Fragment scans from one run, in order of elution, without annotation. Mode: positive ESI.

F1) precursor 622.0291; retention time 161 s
intense (above 50% of base peak)	622.0289
moderate (10-50%)	540.0062
faint (below 10%)	289.9413	291.9385	331.9529	351.9589	353.9553	393.9694	413.9773	415.9727	455.9853	457.9838	475.9927	477.9891	478.9834	541.0082	558.0165	559.0197

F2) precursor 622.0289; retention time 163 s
intense (above 50% of base peak)	622.0291
moderate (10-50%)	540.0056
faint (below 10%)	289.9429	331.9527	351.9587	393.9705	413.9754	415.9731	455.9865	457.9830	475.9930	477.9891	478.9882	541.0090	558.0159	559.0193

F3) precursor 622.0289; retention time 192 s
intense (above 50% of base peak)	622.0288
moderate (10-50%)	540.0058
faint (below 10%)	287.9471	289.9437	331.9537	333.9470	351.9568	353.9559	393.9710	395.9666	413.9759	415.9730	455.9871	457.9842	475.9930	477.9894	478.9904	541.0086	558.0163	559.0215

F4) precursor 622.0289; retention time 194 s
intense (above 50% of base peak)	622.0289
moderate (10-50%)	540.0054
faint (below 10%)	289.9425	290.9268	291.9376	331.9522	351.9589	393.9706	413.9766	415.9728	455.9878	457.9808	475.9929	477.9892	478.9915	541.0089	558.0165	559.0192

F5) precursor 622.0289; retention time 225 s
intense (above 50% of base peak)	622.0288
moderate (10-50%)	540.0056
faint (below 10%)	287.9476	289.9414	291.9391	331.9537	351.9586	353.9564	393.9698	413.9768	415.9712	455.9878	457.9830	475.9928	477.9891	478.9875	541.0107	558.0162	559.0209

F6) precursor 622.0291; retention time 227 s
intense (above 50% of base peak)	622.0289
moderate (10-50%)	540.0057
faint (below 10%)	289.9426	331.9526	351.9583	353.9564	393.9704	395.9659	413.9762	415.9716	455.9874	457.9831	475.9940	477.9893	478.9855	541.0082	558.0171	559.0203

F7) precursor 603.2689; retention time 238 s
intense (above 50% of base peak)	263.0797	415.1640
moderate (10-50%)	227.0591	245.0694	416.1671
faint (below 10%)	246.0726	264.0833	265.0839	281.0919	417.1689	419.1582	433.1748

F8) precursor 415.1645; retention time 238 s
intense (above 50% of base peak)	245.0691	263.0797
moderate (10-50%)	227.0590	246.0727	264.0815
faint (below 10%)	145.0649	153.0229	167.0702	171.0325	173.0607	189.0431	205.0866	207.0514	209.0476	215.0566	217.0851	228.0632	247.0716	265.0837	267.0762	281.0884	415.1626

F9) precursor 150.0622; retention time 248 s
intense (above 50% of base peak)	105.0334
moderate (10-50%)	106.0374
faint (below 10%)	77.0385	81.0327	95.0493	107.0425	150.0616

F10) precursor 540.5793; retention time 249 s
intense (above 50% of base peak)	230.0696
moderate (10-50%)	105.0335	179.0025	215.0212	267.0492	285.0646	355.1082
faint (below 10%)	149.0575	163.0255	181.0347	197.0119	207.0543	225.0635	286.0616	389.0893

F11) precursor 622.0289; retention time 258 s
intense (above 50% of base peak)	622.0287
moderate (10-50%)	540.0060
faint (below 10%)	287.9470	289.9428	291.9374	331.9530	333.9475	351.9594	353.9560	393.9715	395.9647	413.9756	415.9736	455.9881	457.9813	475.9932	477.9891	478.9861	541.0084	558.0159	559.0215

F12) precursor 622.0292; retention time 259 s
intense (above 50% of base peak)	622.0288
moderate (10-50%)	540.0060
faint (below 10%)	289.9426	329.9588	331.9531	351.9596	353.9575	373.9645	393.9705	395.9671	413.9765	415.9721	455.9874	457.9825	475.9942	477.9893	478.9879	541.0076	558.0164

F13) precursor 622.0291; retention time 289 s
intense (above 50% of base peak)	622.0293
moderate (10-50%)	540.0061
faint (below 10%)	287.9489	289.9426	331.9530	351.9599	353.9564	373.9653	393.9706	413.9765	415.9725	455.9863	457.9864	475.9922	477.9890	478.9901	541.0092	558.0176

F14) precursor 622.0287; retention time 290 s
intense (above 50% of base peak)	622.0291
moderate (10-50%)	540.0054
faint (below 10%)	289.9428	291.9376	331.9520	351.9584	373.9657	393.9712	413.9767	415.9733	455.9866	457.9833	475.9933	477.9890	541.0086	558.0167

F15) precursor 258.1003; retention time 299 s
intense (above 50% of base peak)	105.0326	215.0228
moderate (10-50%)	160.9917	163.0735	179.0024	197.0100
faint (below 10%)	106.0374	151.0254	184.0052	198.0176	202.0136	216.0253	255.0579

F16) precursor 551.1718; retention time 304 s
intense (above 50% of base peak)	215.0227	295.0847	313.0940	331.0613
moderate (10-50%)	160.9906	179.0007	197.0115	255.0530	277.0732	296.0868	313.0510	314.0984	332.0634	333.0590	515.1959
faint (below 10%)	216.0258	233.0336	237.0419	261.1076	315.0996	399.1093	417.1223

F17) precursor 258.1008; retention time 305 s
intense (above 50% of base peak)	197.0120	215.0226
moderate (10-50%)	105.0331	160.9917	163.0773	179.0025
faint (below 10%)	131.0025	149.0111	165.9917	184.0028	198.0150	202.0124	203.0209	207.0494	216.0302	233.0318

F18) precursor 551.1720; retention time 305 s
intense (above 50% of base peak)	215.0221	295.0846	313.0951	331.0617
moderate (10-50%)	160.9922	179.0017	197.0123	277.0715	313.0474	314.0992	332.0676	333.0602	515.1967
faint (below 10%)	198.0139	209.0716	216.0242	255.0487	262.1095	278.0793	296.0862	399.1096	417.1214

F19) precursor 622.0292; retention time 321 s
intense (above 50% of base peak)	622.0291
moderate (10-50%)	540.0060
faint (below 10%)	289.9422	331.9536	351.9600	353.9529	373.9639	393.9690	413.9763	415.9716	455.9883	457.9820	475.9944	477.9893	478.9879	541.0063	558.0157	559.0189

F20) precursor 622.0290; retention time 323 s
intense (above 50% of base peak)	622.0291
moderate (10-50%)	540.0061
faint (below 10%)	287.9478	289.9433	329.9606	331.9527	351.9595	353.9563	393.9715	395.9652	413.9767	415.9718	455.9874	457.9840	475.9936	477.9891	478.9896	541.0081	558.0162

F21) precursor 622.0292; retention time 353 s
intense (above 50% of base peak)	622.0286
moderate (10-50%)	540.0058
faint (below 10%)	289.9435	331.9526	351.9596	353.9552	373.9640	393.9709	413.9782	415.9711	455.9872	457.9796	475.9937	477.9888	478.9868	541.0104	558.0167

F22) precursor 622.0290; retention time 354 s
intense (above 50% of base peak)	622.0290
moderate (10-50%)	540.0062
faint (below 10%)	289.9435	331.9540	351.9591	353.9548	393.9702	413.9781	415.9711	455.9875	457.9834	475.9943	477.9894	478.9883	541.0083	558.0161	559.0193

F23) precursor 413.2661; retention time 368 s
intense (above 50% of base peak)	413.2637

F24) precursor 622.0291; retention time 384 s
intense (above 50% of base peak)	622.0291
moderate (10-50%)	540.0054
faint (below 10%)	289.9434	290.9260	291.9395	329.9572	331.9541	351.9601	353.9547	393.9711	395.9669	413.9767	415.9729	455.9867	457.9841	475.9936	477.9893	478.9901	541.0078	558.0173	559.0197

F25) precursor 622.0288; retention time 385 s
intense (above 50% of base peak)	622.0286
moderate (10-50%)	540.0059
faint (below 10%)	269.9358	289.9415	291.9384	329.9592	331.9531	351.9615	353.9566	393.9695	395.9635	413.9765	415.9734	455.9877	457.9835	475.9941	477.9898	478.9896	541.0070	558.0170	559.0175

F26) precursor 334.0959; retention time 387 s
intense (above 50% of base peak)	105.0332	149.0589
moderate (10-50%)	179.0009	197.0119	215.0221
faint (below 10%)	106.0366	150.0626	160.9906	165.9923	180.0051	184.0052	198.0153	216.0260	233.0329	267.0538	285.0631

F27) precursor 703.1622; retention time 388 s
intense (above 50% of base peak)	149.0591	407.0572
moderate (10-50%)	389.0465	408.0601	409.0548
faint (below 10%)	105.0337	150.0612	179.0000	197.0131	215.0213	267.0529	285.0629	286.0666	315.1229	371.0789	390.0507	391.0422	392.0445	410.0599	425.0669

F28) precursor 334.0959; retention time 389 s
intense (above 50% of base peak)	105.0331	149.0591
moderate (10-50%)	150.0626	179.0015	197.0115	215.0221
faint (below 10%)	106.0365	160.9905	198.0139	216.0251	233.0312	267.0533	285.0634

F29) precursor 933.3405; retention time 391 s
intense (above 50% of base peak)	619.2237
moderate (10-50%)	469.0472	620.2283	621.2249	637.2344
faint (below 10%)	311.1276	337.1004	391.0848	451.0369	470.0465	622.2255	623.2177	638.2371	638.2813	639.2564

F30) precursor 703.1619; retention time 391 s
intense (above 50% of base peak)	407.0565
moderate (10-50%)	149.0589	389.0470	408.0603	409.0553
faint (below 10%)	105.0313	215.0198	267.0540	285.0642	337.1087	371.0784	390.0527	391.0430	391.0822	410.0606

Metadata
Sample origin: Homo sapiens
Acquired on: maXis
Preparation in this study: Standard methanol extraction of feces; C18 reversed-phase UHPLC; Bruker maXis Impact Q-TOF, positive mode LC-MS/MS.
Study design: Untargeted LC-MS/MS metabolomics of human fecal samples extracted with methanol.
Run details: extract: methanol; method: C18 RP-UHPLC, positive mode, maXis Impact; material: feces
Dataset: DDW fecal samples
